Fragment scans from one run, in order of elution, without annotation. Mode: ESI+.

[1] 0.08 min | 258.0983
(241.145,100)
(240.142,25)
(223.145,10)
(213.197,7)
(212.221,5)
(151.076,3)
(217.027,3)
(198.989,3)
(204.164,3)
(168.219,3)
(183.032,2)

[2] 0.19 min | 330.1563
(330.152,100)
(313.105,30)
(312.187,9)
(185.975,5)
(295.181,4)
(207.170,4)
(270.123,4)
(253.243,3)
(169.103,2)
(272.205,2)
(294.354,2)
(267.276,2)
(197.172,2)
(256.135,2)

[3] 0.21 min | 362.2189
(345.183,100)
(344.176,21)
(327.172,16)
(99.066,14)
(157.137,11)
(113.136,11)
(285.143,10)
(303.088,10)
(97.075,9)
(302.195,7)
(101.057,6)
(305.102,6)
(115.063,6)
(232.271,5)

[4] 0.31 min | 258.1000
(241.148,100)
(223.146,27)
(240.127,26)
(212.113,12)
(213.178,8)
(222.172,5)
(234.917,5)
(230.259,4)
(186.221,4)
(198.180,4)
(201.090,3)
(181.077,3)
(158.998,3)
(199.067,3)

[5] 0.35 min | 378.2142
(361.237,100)
(360.317,97)
(99.033,59)
(343.180,52)
(342.345,31)
(111.150,27)
(123.087,26)
(334.201,25)
(157.181,25)
(318.296,24)
(290.095,24)
(315.092,22)
(155.109,20)
(113.139,19)

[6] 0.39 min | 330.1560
(330.158,100)
(313.139,25)
(312.162,11)
(295.221,5)
(207.171,4)
(186.018,3)
(272.199,3)
(253.280,3)
(169.108,2)
(267.131,2)
(285.143,2)
(194.893,2)
(256.267,2)
(271.131,2)

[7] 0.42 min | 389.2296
(389.230,100)
(372.180,96)
(371.169,95)
(345.188,31)
(329.022,24)
(269.122,17)
(353.158,16)
(331.103,15)
(354.305,14)
(257.178,13)
(203.039,9)
(285.172,9)
(170.128,9)
(141.134,8)

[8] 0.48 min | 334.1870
(317.233,100)
(113.061,44)
(101.065,41)
(316.237,36)
(171.063,36)
(97.108,28)
(115.032,25)
(169.111,22)
(167.107,20)
(109.088,20)
(98.989,20)
(299.224,20)
(149.138,18)
(157.136,18)

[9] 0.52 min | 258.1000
(241.217,100)
(223.118,12)
(215.244,5)
(231.027,4)
(213.017,4)
(222.253,3)
(114.061,2)
(169.901,2)
(230.270,2)
(183.077,2)

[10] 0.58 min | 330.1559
(313.083,100)
(312.195,32)
(272.229,15)
(267.166,14)
(207.167,13)
(253.254,13)
(295.078,12)
(186.209,11)
(169.099,10)
(294.193,9)
(256.120,9)
(288.167,7)
(284.103,7)
(271.125,7)

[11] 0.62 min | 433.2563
(415.192,100)
(416.240,77)
(289.244,41)
(322.894,39)
(320.891,35)
(373.036,28)
(345.161,23)
(275.173,21)
(375.182,19)
(211.102,17)
(389.106,16)
(371.017,16)
(397.365,13)
(141.078,13)

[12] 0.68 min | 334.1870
(317.120,100)
(171.150,48)
(101.019,40)
(169.052,35)
(316.136,34)
(97.130,32)
(113.129,31)
(167.097,25)
(99.025,20)
(299.219,18)
(157.050,17)
(149.161,17)
(115.106,15)
(111.114,14)

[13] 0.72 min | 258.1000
(241.022,100)
(240.022,24)
(198.170,4)
(223.227,4)
(213.983,3)
(229.114,3)
(146.147,2)

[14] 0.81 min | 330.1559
(330.154,100)
(313.130,29)
(312.192,11)
(295.061,4)
(270.146,3)
(186.098,3)
(256.180,3)
(271.089,3)
(253.225,3)
(207.131,2)
(169.177,2)
(267.172,2)
(272.285,2)
(195.187,1)

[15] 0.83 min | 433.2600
(416.259,100)
(415.119,85)
(372.997,67)
(320.814,40)
(274.996,39)
(322.874,35)
(289.009,22)
(375.039,21)
(345.145,19)
(335.174,18)
(398.146,15)
(397.249,15)
(360.952,15)
(211.016,14)

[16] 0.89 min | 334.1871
(317.145,100)
(316.313,45)
(101.051,37)
(171.079,37)
(113.089,33)
(299.126,30)
(169.194,30)
(115.154,29)
(167.173,24)
(149.067,18)
(157.086,17)
(99.059,15)
(111.013,15)
(131.128,14)

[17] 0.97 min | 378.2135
(360.166,100)
(361.072,89)
(343.144,43)
(115.044,31)
(99.118,30)
(317.965,30)
(315.243,26)
(123.085,23)
(97.127,21)
(113.118,21)
(264.261,21)
(157.119,19)
(334.120,16)
(336.143,16)

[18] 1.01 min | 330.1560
(313.116,100)
(253.179,21)
(186.018,16)
(295.146,16)
(312.244,13)
(267.192,11)
(270.242,8)
(169.056,8)
(198.130,7)
(285.130,7)
(145.146,7)
(207.072,6)
(256.171,4)
(139.084,4)

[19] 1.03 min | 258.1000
(241.167,100)
(240.171,33)
(223.048,26)
(213.044,9)
(216.204,5)
(173.088,3)
(183.117,3)
(212.112,3)
(127.002,2)
(199.247,2)
(230.091,2)
(198.174,2)
(200.026,2)
(214.075,2)

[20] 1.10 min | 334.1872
(317.164,100)
(97.061,35)
(316.162,29)
(99.098,28)
(101.088,28)
(171.049,27)
(169.149,26)
(115.078,26)
(113.147,24)
(167.084,22)
(149.185,17)
(204.176,16)
(299.166,16)
(131.025,14)

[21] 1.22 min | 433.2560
(416.188,100)
(415.146,88)
(320.939,21)
(373.053,21)
(275.124,18)
(398.049,17)
(389.070,17)
(289.344,17)
(313.079,16)
(375.153,16)
(387.068,16)
(345.113,15)
(293.171,14)
(215.049,10)

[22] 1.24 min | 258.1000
(241.136,100)
(240.170,16)
(223.169,12)
(213.145,8)
(198.102,6)
(215.193,4)
(205.232,3)
(222.264,3)
(111.092,3)
(214.145,3)
(226.197,2)

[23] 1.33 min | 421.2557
(97.066,100)
(377.152,93)
(333.240,89)
(137.097,88)
(203.128,88)
(137.010,85)
(338.983,76)
(94.885,73)
(178.982,70)

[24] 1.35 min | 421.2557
(403.166,100)
(421.256,74)
(361.128,37)
(363.196,32)
(404.176,28)
(377.111,18)
(333.286,16)
(375.225,13)
(385.389,11)
(347.139,9)
(237.111,7)
(359.243,7)
(293.020,7)
(379.263,7)

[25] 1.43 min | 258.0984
(241.137,100)
(240.242,23)
(223.102,6)
(213.139,6)
(212.095,3)
(230.174,3)
(216.067,3)
(226.195,2)

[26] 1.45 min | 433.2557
(415.180,100)
(416.208,82)
(373.109,49)
(289.129,32)
(322.994,32)
(127.054,25)
(320.917,24)
(345.194,22)
(398.194,20)
(375.081,20)
(275.240,18)
(303.213,17)
(210.823,16)
(387.172,16)

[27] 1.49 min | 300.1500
(283.155,100)
(282.160,42)
(254.146,11)
(265.133,8)
(240.108,7)
(137.029,6)
(268.219,5)
(237.211,4)
(172.201,4)
(212.166,4)
(226.146,4)
(242.271,3)
(263.967,3)
(225.284,3)

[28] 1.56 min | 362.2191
(345.173,100)
(344.378,26)
(327.170,16)
(99.063,13)
(303.063,11)
(302.099,10)
(101.059,10)
(317.758,9)
(157.176,8)
(97.120,8)
(215.008,7)
(281.010,6)
(115.133,6)
(305.114,6)

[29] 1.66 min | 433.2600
(415.237,100)
(416.335,97)
(322.967,42)
(373.120,32)
(275.201,32)
(320.931,21)
(329.227,19)
(389.085,18)
(397.139,18)
(375.215,18)
(398.213,15)
(289.326,14)
(387.228,12)
(347.797,12)

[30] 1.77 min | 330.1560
(330.154,100)
(313.081,34)
(312.238,11)
(186.083,5)
(207.105,5)
(295.274,5)
(253.138,4)
(169.138,4)
(270.069,4)
(271.110,3)
(286.162,2)
(248.984,1)
(255.275,1)
(272.139,1)

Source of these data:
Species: Homo sapiens
Acquired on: LTQ Velos ETD
Material: cerebrospinal fluid
Clinical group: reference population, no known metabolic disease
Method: LC-MS/MS lipidomics, positive mode
Project: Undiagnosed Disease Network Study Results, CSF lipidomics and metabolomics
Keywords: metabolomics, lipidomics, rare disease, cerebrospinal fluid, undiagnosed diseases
